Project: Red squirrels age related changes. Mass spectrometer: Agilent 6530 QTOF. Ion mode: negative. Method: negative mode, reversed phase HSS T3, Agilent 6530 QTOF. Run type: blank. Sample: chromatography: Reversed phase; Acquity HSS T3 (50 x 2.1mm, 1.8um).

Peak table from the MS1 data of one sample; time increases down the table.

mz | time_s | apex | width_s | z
119.907 | 1344 | 1.5e3 | 5 | -
523.363 | 1344 | 1.5e3 | 12 | -
529.349 | 1344 | 1.5e3 | 4 | -
584.350 | 1344 | 1.5e3 | 5 | -
477.316 | 1344 | 1.4e3 | 9 | -
321.243 | 1344 | 4.4e3 | 4 | 1
305.179 | 1344 | 4.1e3 | 7 | 1
536.401 | 1344 | 2.5e3 | 9 | -
508.369 | 1344 | 2.0e3 | 15 | -
239.201 | 1344 | 2.0e3 | 9 | -
341.270 | 1345 | 6.1e3 | 3 | -
624.309 | 1345 | 5.1e3 | 6 | -
409.298 | 1345 | 4.5e3 | 7 | 1
616.359 | 1345 | 2.6e3 | 3 | 1
986.703 | 1345 | 2.2e3 | 7 | -
703.327 | 1345 | 1.9e3 | 7 | -
134.864 | 1345 | 1.7e3 | 13 | -
431.312 | 1345 | 1.6e3 | 4 | -
770.310 | 1345 | 1.6e3 | 6 | -
343.232 | 1345 | 1.5e3 | 3 | -
652.295 | 1345 | 7.3e3 | 7 | 1
638.281 | 1345 | 5.3e3 | 6 | -
984.687 | 1345 | 2.3e3 | 7 | 1
714.278 | 1345 | 1.7e3 | 5 | -
528.389 | 1345 | 1.3e3 | 4 | -
764.519 | 1346 | 1.6e3 | 12 | -
410.298 | 1346 | 1.4e3 | 7 | -
437.327 | 1346 | 3.8e3 | 8 | 1
421.204 | 1346 | 1.8e3 | 3 | -
400.215 | 1347 | 8.3e3 | 3 | 1
832.517 | 1347 | 6.3e3 | 7 | 1
353.268 | 1347 | 3.1e3 | 8 | -
351.255 | 1347 | 2.9e3 | 3 | -
696.308 | 1347 | 2.3e3 | 6 | -
578.231 | 1347 | 1.5e3 | 3 | -
453.337 | 1347 | 1.3e3 | 7 | -
702.324 | 1348 | 5.4e3 | 6 | -
447.312 | 1348 | 4.4e3 | 4 | 1
692.295 | 1348 | 1.8e3 | 7 | -
603.501 | 1348 | 2.7e3 | 3 | 1
299.256 | 1348 | 2.2e3 | 5 | -
818.576 | 1348 | 2.2e3 | 3 | -
415.278 | 1348 | 1.4e3 | 4 | -
339.216 | 1349 | 9.0e3 | 4 | 1
354.151 | 1349 | 6.4e3 | 4 | 1
792.575 | 1349 | 6.0e3 | 3 | 1
307.203 | 1349 | 2.4e3 | 4 | -
912.628 | 1349 | 2.0e3 | 5 | 1
425.329 | 1349 | 1.9e3 | 6 | -
380.162 | 1349 | 1.3e3 | 4 | -
356.133 | 1349 | 4.0e3 | 4 | -
329.183 | 1349 | 2.2e3 | 4 | -
560.332 | 1349 | 1.9e3 | 3 | -
860.544 | 1349 | 1.4e3 | 6 | -
582.358 | 1350 | 8.3e3 | 3 | 1
739.538 | 1350 | 5.2e3 | 3 | 1
363.179 | 1350 | 4.8e3 | 3 | -
636.379 | 1350 | 4.1e3 | 2 | 1
816.537 | 1350 | 3.4e3 | 3 | 1
375.132 | 1350 | 3.0e3 | 3 | -
579.392 | 1350 | 2.5e3 | 3 | -
790.510 | 1350 | 2.3e3 | 3 | 1
344.280 | 1350 | 2.2e3 | 3 | -
334.251 | 1350 | 2.2e3 | 3 | -
342.152 | 1350 | 2.0e3 | 3 | -
580.383 | 1350 | 1.7e3 | 3 | -
407.273 | 1350 | 1.7e3 | 4 | -
593.340 | 1350 | 1.4e3 | 3 | -
733.547 | 1350 | 1.4e3 | 6 | 1
503.342 | 1350 | 1.3e3 | 11 | -
539.347 | 1350 | 8.3e3 | 3 | -
457.353 | 1350 | 7.1e3 | 3 | -
538.412 | 1350 | 6.7e3 | 3 | -
325.185 | 1350 | 6.2e3 | 6 | 1
441.358 | 1350 | 6.2e3 | 3 | 1
285.161 | 1350 | 5.6e3 | 3 | -
706.541 | 1350 | 5.1e3 | 3 | 1
449.326 | 1350 | 4.4e3 | 10 | 1
400.156 | 1350 | 4.0e3 | 3 | -
348.099 | 1350 | 4.0e3 | 3 | -
957.635 | 1350 | 3.2e3 | 3 | 1
347.109 | 1350 | 3.1e3 | 3 | -
274.211 | 1350 | 3.0e3 | 3 | -
596.333 | 1350 | 3.0e3 | 4 | -
606.335 | 1350 | 2.5e3 | 3 | -
608.335 | 1350 | 2.4e3 | 4 | -
607.349 | 1350 | 2.3e3 | 4 | -
915.613 | 1350 | 2.0e3 | 2 | -
287.158 | 1350 | 2.0e3 | 2 | -
414.138 | 1350 | 1.9e3 | 3 | -
857.522 | 1350 | 1.8e3 | 17 | -
110.976 | 1350 | 1.6e3 | 13 | -
877.515 | 1350 | 1.4e3 | 5 | -
807.522 | 1350 | 1.4e3 | 3 | -
403.284 | 1350 | 1.4e3 | 15 | -
714.496 | 1350 | 1.3e3 | 3 | -
736.549 | 1351 | 4.6e3 | 3 | -
504.274 | 1351 | 3.6e3 | 2 | -
653.402 | 1351 | 3.0e3 | 2 | 1
438.300 | 1351 | 2.9e3 | 2 | -
413.260 | 1351 | 2.9e3 | 5 | -
553.402 | 1351 | 2.3e3 | 10 | -
804.534 | 1351 | 1.7e3 | 3 | -
365.105 | 1351 | 1.6e3 | 3 | -
622.337 | 1351 | 6.7e3 | 3 | 1
399.274 | 1351 | 6.6e3 | 3 | 1
546.318 | 1351 | 6.0e3 | 3 | 1
820.519 | 1351 | 2.6e3 | 4 | 1
945.637 | 1351 | 2.6e3 | 4 | 1
935.549 | 1351 | 1.4e3 | 4 | -
215.164 | 1351 | 1.3e3 | 2 | -
551.396 | 1352 | 2.5e3 | 3 | -
612.311 | 1352 | 2.5e3 | 5 | -
431.176 | 1352 | 1.8e3 | 6 | -
494.334 | 1352 | 1.7e3 | 6 | -
341.269 | 1352 | 1.6e3 | 3 | -
599.325 | 1352 | 1.7e3 | 9 | -
401.144 | 1353 | 5.2e3 | 3 | -
359.177 | 1353 | 3.6e3 | 2 | -
786.560 | 1353 | 3.2e3 | 2 | 1
468.374 | 1353 | 2.9e3 | 5 | -
402.146 | 1353 | 2.4e3 | 2 | -
647.504 | 1353 | 2.1e3 | 3 | -
488.342 | 1353 | 2.0e3 | 11 | -
453.347 | 1353 | 1.7e3 | 4 | -
601.423 | 1353 | 8.4e3 | 3 | 1
662.363 | 1353 | 6.9e3 | 3 | 1
782.570 | 1353 | 5.5e3 | 2 | 1
594.346 | 1353 | 4.7e3 | 3 | -
413.192 | 1353 | 4.7e3 | 3 | -
633.491 | 1353 | 4.3e3 | 3 | 1
323.222 | 1353 | 4.1e3 | 2 | -
420.118 | 1353 | 3.2e3 | 3 | 1
913.587 | 1353 | 3.1e3 | 3 | 1
706.402 | 1353 | 2.9e3 | 2 | 1
660.361 | 1353 | 2.7e3 | 4 | -
669.404 | 1353 | 2.1e3 | 2 | -
894.548 | 1353 | 2.0e3 | 13 | -
403.154 | 1353 | 2.0e3 | 3 | -
464.154 | 1353 | 1.9e3 | 4 | -
136.890 | 1353 | 1.7e3 | 9 | -
939.602 | 1353 | 1.7e3 | 2 | -
422.130 | 1353 | 1.7e3 | 2 | -
693.411 | 1353 | 1.7e3 | 3 | -
425.334 | 1353 | 1.7e3 | 7 | -
598.289 | 1353 | 1.4e3 | 3 | -
623.506 | 1354 | 8.3e3 | 4 | 1
335.176 | 1354 | 5.9e3 | 4 | 1
682.391 | 1354 | 5.0e3 | 4 | 1
315.193 | 1354 | 4.3e3 | 3 | -
582.335 | 1354 | 4.3e3 | 3 | -
450.171 | 1354 | 4.1e3 | 5 | 1
889.581 | 1354 | 3.7e3 | 4 | 1
824.577 | 1354 | 3.5e3 | 2 | -
645.412 | 1354 | 3.3e3 | 3 | 1
657.367 | 1354 | 3.1e3 | 4 | 1
584.323 | 1354 | 3.0e3 | 4 | -
407.171 | 1354 | 2.8e3 | 3 | -
792.519 | 1354 | 2.3e3 | 3 | -
692.415 | 1354 | 2.1e3 | 5 | -
696.376 | 1354 | 1.8e3 | 3 | -
892.569 | 1354 | 1.6e3 | 3 | -
132.871 | 1354 | 1.6e3 | 4 | -
513.356 | 1354 | 1.5e3 | 8 | -
681.379 | 1354 | 1.4e3 | 5 | -
487.341 | 1354 | 5.4e3 | 8 | -
439.336 | 1354 | 4.4e3 | 6 | 1
459.310 | 1354 | 4.1e3 | 4 | -
504.308 | 1354 | 2.9e3 | 3 | -
406.146 | 1354 | 2.6e3 | 4 | -
415.122 | 1354 | 1.9e3 | 4 | -
392.167 | 1354 | 1.7e3 | 4 | -
405.089 | 1354 | 1.6e3 | 3 | -
481.181 | 1354 | 1.5e3 | 3 | -
427.151 | 1354 | 1.5e3 | 3 | -
713.416 | 1354 | 1.4e3 | 4 | -
327.257 | 1355 | 5.8e3 | 4 | 1
539.385 | 1355 | 3.7e3 | 5 | -
425.149 | 1355 | 3.2e3 | 5 | -
531.366 | 1355 | 3.1e3 | 9 | -
347.258 | 1355 | 2.4e3 | 3 | -
591.460 | 1355 | 2.0e3 | 2 | -
455.348 | 1355 | 1.7e3 | 4 | -
248.962 | 1355 | 1.7e3 | 15 | -
355.285 | 1355 | 1.6e3 | 3 | -
550.353 | 1355 | 8.8e3 | 3 | -
464.340 | 1355 | 5.0e3 | 9 | -
551.374 | 1355 | 2.6e3 | 4 | -
265.217 | 1355 | 2.4e3 | 3 | -
690.405 | 1355 | 1.5e3 | 11 | -
800.579 | 1356 | 4.9e3 | 4 | -
297.243 | 1356 | 6.4e3 | 5 | 1
835.538 | 1356 | 2.9e3 | 4 | -
508.357 | 1356 | 2.9e3 | 3 | -
985.669 | 1356 | 2.6e3 | 3 | 1
530.300 | 1356 | 2.1e3 | 4 | -
626.329 | 1357 | 3.5e3 | 4 | -
614.366 | 1357 | 3.1e3 | 3 | -
580.364 | 1357 | 3.1e3 | 5 | -
628.329 | 1357 | 1.6e3 | 3 | -
